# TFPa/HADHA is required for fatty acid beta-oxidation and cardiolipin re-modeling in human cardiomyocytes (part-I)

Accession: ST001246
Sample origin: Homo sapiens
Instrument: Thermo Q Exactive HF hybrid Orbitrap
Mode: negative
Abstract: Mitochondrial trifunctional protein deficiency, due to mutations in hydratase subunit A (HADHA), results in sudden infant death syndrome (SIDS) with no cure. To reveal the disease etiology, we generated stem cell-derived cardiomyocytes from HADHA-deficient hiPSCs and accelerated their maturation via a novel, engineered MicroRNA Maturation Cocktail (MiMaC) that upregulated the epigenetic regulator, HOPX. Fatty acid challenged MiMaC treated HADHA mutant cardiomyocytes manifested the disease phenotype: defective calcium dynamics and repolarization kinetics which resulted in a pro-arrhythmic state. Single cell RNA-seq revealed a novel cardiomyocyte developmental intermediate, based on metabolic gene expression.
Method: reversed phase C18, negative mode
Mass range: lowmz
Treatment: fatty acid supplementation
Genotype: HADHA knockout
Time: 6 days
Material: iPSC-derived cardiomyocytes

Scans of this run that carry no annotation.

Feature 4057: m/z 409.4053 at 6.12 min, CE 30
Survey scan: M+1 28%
102.3488[1]
212.6099[5]
391.2346[2]
409.4055[100]

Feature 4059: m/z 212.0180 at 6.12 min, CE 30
92.0493[30]
136.0426[20]
141.0005[30]
146.0964[38]
148.1122[100]
156.0116[21]

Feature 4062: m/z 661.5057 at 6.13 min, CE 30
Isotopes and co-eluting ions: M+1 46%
86.0510[51]
116.9074[51]
304.2521[100]
505.7156[59]
642.5634[54]

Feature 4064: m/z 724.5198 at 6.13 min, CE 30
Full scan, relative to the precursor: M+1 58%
99.9247[2]
100.9324[29]
115.9195[100]
116.9272[2]
158.9746[54]
407.4835[1]

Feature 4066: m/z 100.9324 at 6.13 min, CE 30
79.0228[1]
84.8646[1]
100.9324[100]

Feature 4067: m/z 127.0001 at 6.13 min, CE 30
118.7322[100]

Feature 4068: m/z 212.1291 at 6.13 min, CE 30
92.0493[30]
134.0268[5]
136.0426[18]
141.0004[28]
146.0966[46]
148.1122[100]
156.0116[18]

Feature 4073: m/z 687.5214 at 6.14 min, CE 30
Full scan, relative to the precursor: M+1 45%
304.3775[83]
308.0475[80]
327.0172[76]
350.1119[93]
459.1006[100]
603.0345[76]

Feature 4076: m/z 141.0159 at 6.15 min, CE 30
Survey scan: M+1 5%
71.3140[95]
106.2136[92]
111.2136[100]

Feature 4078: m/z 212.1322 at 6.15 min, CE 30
92.0494[32]
136.0426[20]
141.0005[31]
146.0966[47]
148.1122[100]
156.0117[20]

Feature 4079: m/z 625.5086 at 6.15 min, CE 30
237.2223[9]
238.2258[6]
264.2416[6]
265.2537[8]
266.2567[7]
282.2806[7]
308.2962[27]
309.2993[29]
535.5298[9]
565.5404[100]

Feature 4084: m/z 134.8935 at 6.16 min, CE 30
99.9247[2]
103.1102[2]
134.8936[100]

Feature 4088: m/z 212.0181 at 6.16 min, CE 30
92.0493[27]
136.0429[22]
141.0005[27]
146.0966[44]
148.1122[100]
156.0114[22]

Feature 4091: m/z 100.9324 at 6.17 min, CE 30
99.1803[1]
100.9324[100]

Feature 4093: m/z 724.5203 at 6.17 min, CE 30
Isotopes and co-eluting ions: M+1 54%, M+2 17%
99.9246[2]
100.9323[31]
115.9195[100]
116.9276[2]
158.9747[58]
293.9895[1]
304.2616[1]
330.3854[1]

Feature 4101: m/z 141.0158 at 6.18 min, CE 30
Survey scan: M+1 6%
72.7775[45]
141.0186[100]

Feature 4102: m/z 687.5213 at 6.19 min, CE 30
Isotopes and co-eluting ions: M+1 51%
74.0179[93]
78.9403[99]
124.8470[86]
181.0244[100]
205.8701[95]

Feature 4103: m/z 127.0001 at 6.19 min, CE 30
126.9035[100]

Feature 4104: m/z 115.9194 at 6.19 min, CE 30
74.2786[11]
89.0132[61]
115.9195[100]

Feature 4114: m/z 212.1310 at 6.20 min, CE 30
92.0494[26]
136.0426[20]
141.0004[30]
146.0965[45]
148.1122[100]
156.0115[21]

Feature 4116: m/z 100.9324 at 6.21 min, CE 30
72.9352[1]
100.9324[100]

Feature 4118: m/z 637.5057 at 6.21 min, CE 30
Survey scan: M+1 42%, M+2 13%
70.4622[6]
88.0614[6]
162.3286[7]
168.3381[7]
217.4970[8]
217.5172[13]
253.2682[7]
260.5579[6]
505.3217[100]

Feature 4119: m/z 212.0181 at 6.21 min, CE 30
92.0494[29]
136.0428[23]
141.0006[28]
146.0965[43]
148.1122[100]
156.0115[21]

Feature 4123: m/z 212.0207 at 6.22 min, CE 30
92.0494[25]
134.0269[5]
136.0427[21]
141.0005[27]
146.0966[45]
148.1123[100]
156.0114[18]

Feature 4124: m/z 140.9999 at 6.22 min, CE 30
106.4177[85]
114.0088[100]

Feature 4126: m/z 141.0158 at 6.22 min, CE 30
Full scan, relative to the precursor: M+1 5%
82.7875[17]
114.0086[20]
134.3684[15]
141.0192[100]

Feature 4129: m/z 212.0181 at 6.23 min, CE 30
92.0493[30]
136.0428[24]
141.0006[31]
146.0966[44]
148.1122[100]
156.0116[21]

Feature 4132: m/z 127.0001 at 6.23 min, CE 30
77.5384[99]
93.6264[100]
104.9870[88]

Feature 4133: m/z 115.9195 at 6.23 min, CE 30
89.0132[94]
108.9965[12]
115.9197[100]

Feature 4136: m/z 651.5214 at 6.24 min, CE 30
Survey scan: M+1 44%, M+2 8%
190.9318[12]
304.2517[24]
323.9036[12]
336.3248[37]
337.3313[49]
354.0920[12]
419.9753[12]
434.7802[11]
561.5526[15]
591.5560[100]

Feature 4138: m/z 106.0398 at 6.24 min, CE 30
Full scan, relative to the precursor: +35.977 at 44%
106.0400[100]

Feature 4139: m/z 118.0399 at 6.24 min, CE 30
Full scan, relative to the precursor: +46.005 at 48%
91.0292[46]
100.9247[10]
118.0402[100]

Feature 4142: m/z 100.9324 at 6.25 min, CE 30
99.9246[76]
100.9324[100]
100.9663[1]
101.0591[1]

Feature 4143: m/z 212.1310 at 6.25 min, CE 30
92.0493[36]
136.0426[22]
141.0005[36]
146.0965[52]
148.1122[100]
156.0115[22]

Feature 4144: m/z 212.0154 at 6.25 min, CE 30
92.0493[31]
136.0427[24]
141.0005[35]
146.0965[49]
148.1122[100]
156.0114[21]
212.0128[7]

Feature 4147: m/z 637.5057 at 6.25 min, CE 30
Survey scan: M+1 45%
257.9041[9]
304.2308[10]
304.2661[12]
318.2988[8]
336.3281[9]
452.0934[9]
505.3221[100]
591.5555[52]
598.7623[8]

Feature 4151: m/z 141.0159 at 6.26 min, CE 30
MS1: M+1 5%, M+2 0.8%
98.9544[48]
130.8823[46]
141.0194[100]

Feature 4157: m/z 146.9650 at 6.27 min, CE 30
73.0543[74]
76.9536[80]
83.9861[80]
96.9184[97]
107.1008[89]
132.0941[83]
137.8936[100]

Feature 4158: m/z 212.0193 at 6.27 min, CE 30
92.0493[28]
136.0428[22]
141.0005[33]
146.0965[46]
148.1122[100]
156.0115[19]

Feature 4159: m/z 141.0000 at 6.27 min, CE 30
114.0085[100]
120.9366[86]

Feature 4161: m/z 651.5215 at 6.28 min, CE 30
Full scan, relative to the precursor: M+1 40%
336.3264[17]
337.3310[14]
473.5489[9]
543.5275[10]
591.5552[100]

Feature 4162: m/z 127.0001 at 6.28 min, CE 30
73.9507[92]
105.1485[100]

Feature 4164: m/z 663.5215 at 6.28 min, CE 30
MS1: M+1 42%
75.0453[43]
78.8719[39]
79.0468[42]
93.0629[35]
198.1244[44]
506.7312[44]
617.5690[100]

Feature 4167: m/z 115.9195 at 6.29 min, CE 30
71.0668[8]
89.0131[64]
99.9246[12]
115.9194[100]

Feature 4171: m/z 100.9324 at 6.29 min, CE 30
99.9246[83]
100.9323[100]
101.0590[1]

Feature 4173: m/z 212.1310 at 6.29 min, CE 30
92.0493[29]
134.0269[6]
136.0425[19]
141.0005[28]
146.0965[39]
148.1122[100]
156.0115[17]

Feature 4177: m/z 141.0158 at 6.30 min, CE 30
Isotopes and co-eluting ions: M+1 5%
79.4204[65]
104.2827[61]
113.5348[64]
128.7111[63]
141.0192[100]

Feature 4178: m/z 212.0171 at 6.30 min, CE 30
92.0493[29]
134.0269[6]
136.0425[23]
141.0005[34]
146.0964[48]
148.1122[100]
156.0113[19]

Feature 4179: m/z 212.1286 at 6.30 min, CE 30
92.0493[28]
134.0267[5]
136.0426[21]
141.0004[27]
146.0964[41]
148.1122[100]
156.0114[20]

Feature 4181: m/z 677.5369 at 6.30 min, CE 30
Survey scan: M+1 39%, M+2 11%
82.0196[41]
220.1317[50]
245.1946[44]
617.5709[100]

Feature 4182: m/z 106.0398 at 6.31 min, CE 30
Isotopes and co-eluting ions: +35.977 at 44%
106.0400[100]

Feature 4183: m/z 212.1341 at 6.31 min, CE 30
92.0494[29]
136.0425[24]
141.0004[28]
146.0965[43]
148.1122[100]
156.0115[19]
212.1340[6]

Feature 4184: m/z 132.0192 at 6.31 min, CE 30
77.0132[100]
91.0289[45]
110.9739[19]
114.1196[22]
132.0187[23]

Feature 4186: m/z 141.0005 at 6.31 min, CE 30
80.1609[84]
100.2921[94]
114.0087[100]
124.4213[72]

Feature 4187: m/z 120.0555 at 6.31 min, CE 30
74.3464[5]
76.7877[5]
79.0287[6]
87.6135[5]
120.0555[100]

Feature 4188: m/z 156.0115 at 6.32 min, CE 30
79.9801[1]
92.0493[40]
103.9977[1]
129.0444[2]
156.0115[100]

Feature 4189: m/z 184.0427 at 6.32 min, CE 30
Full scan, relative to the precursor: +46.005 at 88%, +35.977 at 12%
76.9687[4]
94.9792[2]
157.0512[3]
166.0321[10]
182.0262[1]
184.0427[100]

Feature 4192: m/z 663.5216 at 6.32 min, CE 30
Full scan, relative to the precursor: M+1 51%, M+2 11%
82.5519[55]
113.6966[68]
126.7122[64]
145.6212[58]
183.1831[58]
218.6764[100]
294.2447[64]
617.5674[73]

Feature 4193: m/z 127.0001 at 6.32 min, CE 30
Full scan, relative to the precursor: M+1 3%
72.7045[88]
77.8811[79]
79.6793[89]
91.4278[100]

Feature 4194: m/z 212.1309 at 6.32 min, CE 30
92.0494[31]
136.0428[20]
141.0006[30]
146.0965[50]
148.1122[100]
156.0118[21]

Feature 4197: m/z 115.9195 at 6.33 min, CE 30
89.0132[65]
99.9245[20]
115.9196[100]

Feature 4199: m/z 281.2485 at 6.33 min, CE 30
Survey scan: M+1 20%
81.0749[1]
281.2487[100]

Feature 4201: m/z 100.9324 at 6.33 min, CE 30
99.9246[79]
100.9324[100]

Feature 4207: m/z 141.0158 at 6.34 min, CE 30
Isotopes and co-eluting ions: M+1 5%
101.6773[52]
102.1197[56]
141.0196[100]

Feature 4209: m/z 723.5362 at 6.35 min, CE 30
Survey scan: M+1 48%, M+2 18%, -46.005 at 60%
99.9246[1]
100.9324[30]
115.9195[100]
116.9271[1]
158.9746[48]
283.2646[2]

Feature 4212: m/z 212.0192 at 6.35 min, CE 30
92.0494[30]
134.0271[5]
136.0426[23]
141.0007[30]
146.0966[50]
148.1122[100]
156.0113[22]

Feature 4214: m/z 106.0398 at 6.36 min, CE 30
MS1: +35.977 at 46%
73.9189[4]
76.4940[3]
76.6745[3]
106.0399[100]

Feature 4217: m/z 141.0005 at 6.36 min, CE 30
83.3967[100]

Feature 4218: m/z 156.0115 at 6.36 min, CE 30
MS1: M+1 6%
78.9722[1]
79.9799[3]
92.0493[36]
129.0446[2]
156.0115[100]

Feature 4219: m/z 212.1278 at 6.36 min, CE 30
92.0493[29]
134.0272[6]
136.0426[22]
141.0004[30]
146.0965[49]
148.1122[100]
156.0116[25]

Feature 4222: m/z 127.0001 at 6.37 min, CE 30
73.0034[84]
78.3353[88]
81.6055[94]
114.7639[100]

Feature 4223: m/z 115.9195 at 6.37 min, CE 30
80.2950[10]
89.0134[53]
115.9195[100]

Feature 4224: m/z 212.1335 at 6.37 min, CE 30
92.0493[26]
136.0427[21]
141.0005[28]
146.0965[43]
148.1121[100]
156.0116[21]

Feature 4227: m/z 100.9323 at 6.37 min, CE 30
79.0394[1]
89.6373[1]
100.9324[100]

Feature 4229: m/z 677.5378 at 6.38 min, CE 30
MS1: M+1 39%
74.4139[16]
101.3535[19]
112.1127[19]
112.9846[100]
220.6430[41]
329.5076[19]

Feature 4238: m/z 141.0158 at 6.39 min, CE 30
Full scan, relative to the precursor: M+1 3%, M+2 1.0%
81.3233[47]
97.5213[41]
141.0191[100]

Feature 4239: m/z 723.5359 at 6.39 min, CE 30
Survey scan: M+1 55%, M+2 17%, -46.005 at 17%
99.9245[3]
100.9324[31]
115.9195[100]
116.9273[2]
132.9224[1]
158.9746[52]
283.2635[1]

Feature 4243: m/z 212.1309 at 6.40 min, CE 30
92.0494[26]
136.0424[19]
141.0005[26]
146.0965[44]
148.1122[100]
156.0116[19]

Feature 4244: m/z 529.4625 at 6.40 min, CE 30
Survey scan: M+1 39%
82.0005[1]
132.1722[1]
164.1364[1]
231.1719[1]
267.2700[1]
529.4632[100]

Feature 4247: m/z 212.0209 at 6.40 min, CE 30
92.0493[27]
136.0427[23]
141.0003[33]
146.0966[49]
148.1122[100]
156.0112[20]

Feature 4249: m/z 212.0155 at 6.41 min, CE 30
92.0493[30]
136.0426[23]
141.0004[30]
146.0965[48]
148.1121[100]
156.0113[21]

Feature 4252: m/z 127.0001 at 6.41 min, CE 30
92.1692[100]
92.2050[97]
104.7285[100]
108.4355[97]

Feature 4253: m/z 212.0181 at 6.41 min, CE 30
92.0493[28]
134.0272[6]
136.0427[19]
141.0004[28]
146.0965[44]
148.1122[100]
156.0116[18]

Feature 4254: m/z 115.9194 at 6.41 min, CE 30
89.0132[77]
113.4642[10]
115.9194[100]

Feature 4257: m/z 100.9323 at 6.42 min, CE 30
99.9246[71]
100.9323[100]

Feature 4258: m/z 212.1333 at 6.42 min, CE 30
92.0493[29]
136.0426[19]
141.0004[29]
146.0965[44]
148.1121[100]
156.0116[19]

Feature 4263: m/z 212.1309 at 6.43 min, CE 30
92.0493[26]
134.0271[6]
136.0426[22]
141.0004[28]
146.0965[45]
148.1121[100]
156.0116[23]

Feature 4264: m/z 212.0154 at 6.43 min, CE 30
92.0493[29]
136.0426[24]
141.0005[29]
146.0964[49]
148.1122[100]
156.0116[21]

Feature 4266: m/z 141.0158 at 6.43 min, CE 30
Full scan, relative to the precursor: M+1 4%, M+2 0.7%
73.9969[63]
95.5640[58]
141.0189[100]

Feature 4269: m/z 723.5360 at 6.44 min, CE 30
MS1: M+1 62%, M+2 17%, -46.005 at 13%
99.9249[3]
100.9323[28]
115.9195[100]
116.9275[2]
158.9745[59]
283.2648[1]

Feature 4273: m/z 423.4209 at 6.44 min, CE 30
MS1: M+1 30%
105.8521[1]
105.8609[1]
423.4211[100]

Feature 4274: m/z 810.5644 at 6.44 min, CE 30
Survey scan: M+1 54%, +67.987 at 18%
78.9581[4]
140.0117[2]
281.2487[55]
283.2641[5]
309.2378[2]
309.2800[100]
418.2736[2]
436.2832[6]
464.3133[4]
728.5621[51]

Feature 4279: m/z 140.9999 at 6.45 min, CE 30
116.5293[100]
121.8595[94]

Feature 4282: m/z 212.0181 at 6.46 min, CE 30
92.0493[28]
136.0424[17]
141.0003[27]
146.0965[42]
148.1121[100]
156.0114[21]

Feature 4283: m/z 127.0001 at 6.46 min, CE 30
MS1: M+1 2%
74.6374[89]
112.9101[100]

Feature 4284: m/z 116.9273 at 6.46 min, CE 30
79.0119[1]
90.0085[4]
99.9245[19]
116.9271[100]

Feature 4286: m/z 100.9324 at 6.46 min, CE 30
99.9246[78]
100.9324[100]
100.9528[1]
100.9662[1]

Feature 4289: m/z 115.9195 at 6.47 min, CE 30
89.0132[48]
99.9248[17]
115.9196[100]

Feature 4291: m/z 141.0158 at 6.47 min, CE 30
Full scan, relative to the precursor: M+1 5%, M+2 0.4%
71.5688[41]
86.4748[41]
141.0193[100]

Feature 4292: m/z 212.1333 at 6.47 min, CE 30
92.0493[29]
136.0425[20]
141.0005[28]
146.0965[45]
148.1121[100]
156.0117[18]
212.1360[8]
